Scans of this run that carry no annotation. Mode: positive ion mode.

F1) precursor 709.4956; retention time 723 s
90.9753 (2), 641.5098 (100), 642.4326 (3), 642.5130 (41), 643.5126 (10), 686.7928 (4), 705.7985 (5), 706.1348 (8), 706.4592 (6), 706.7987 (3)

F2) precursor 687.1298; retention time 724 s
117.0912 (3), 331.2073 (3), 409.2635 (6), 438.2911 (3), 496.8358 (3), 679.4586 (3), 685.4277 (14), 687.1326 (100)

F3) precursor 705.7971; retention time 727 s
423.2627 (6), 481.3049 (7), 481.8061 (10), 539.3483 (9), 577.5151 (8), 641.5077 (35), 642.5119 (7), 690.1016 (7), 705.8024 (100)

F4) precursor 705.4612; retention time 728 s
394.2423 (5), 475.2842 (7), 510.3199 (9), 533.3256 (5), 577.5145 (5), 591.3802 (5), 641.5104 (67), 642.5116 (12), 649.4155 (8), 690.1254 (5), 690.4665 (7), 705.4619 (100)

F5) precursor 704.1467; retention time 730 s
365.1134 (17), 394.7429 (15), 417.2421 (16), 475.2867 (17), 481.3098 (20), 510.3290 (27), 539.3428 (20), 577.5197 (13), 591.3643 (26), 641.5086 (100), 690.1277 (27), 690.4616 (19), 690.7802 (19), 691.1343 (19)

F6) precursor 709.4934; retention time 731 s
641.5098 (64), 642.5158 (26), 687.1359 (6), 690.4573 (14), 690.7875 (8), 705.4682 (8), 705.8016 (54), 706.0536 (6), 706.1324 (100), 706.4664 (72), 706.8045 (34), 707.1392 (14), 707.4866 (8), 707.8123 (7)

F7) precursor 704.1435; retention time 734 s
389.2466 (56), 452.2877 (50), 577.5157 (100), 578.5197 (47), 591.3746 (55), 690.1258 (46), 690.4655 (75)

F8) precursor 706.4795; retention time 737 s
351.2217 (4), 389.2446 (4), 409.2662 (5), 423.2695 (4), 525.3410 (4), 679.4532 (4), 690.4560 (6), 706.4775 (100)

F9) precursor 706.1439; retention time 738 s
380.2412 (5), 409.2621 (4), 467.3063 (4), 577.5161 (4), 679.4601 (6), 706.1399 (100)

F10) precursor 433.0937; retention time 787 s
90.9745 (4), 142.9371 (5), 158.9640 (10), 184.8898 (6), 185.0428 (23), 203.0527 (57), 226.9469 (4), 365.1062 (100), 366.1106 (16), 431.2585 (3)

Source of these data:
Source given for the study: food metagenome
MS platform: maXis
Setting: solid material, frozen
Food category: food_source_plant
Material: Brussels_sprouts_cooked_from_fresh_fat_added_in_cooking
Extract: ethanol-water (19:1)
Method: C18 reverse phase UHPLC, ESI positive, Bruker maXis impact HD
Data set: GFOP - Food - Beverage - Data set 1
Keywords: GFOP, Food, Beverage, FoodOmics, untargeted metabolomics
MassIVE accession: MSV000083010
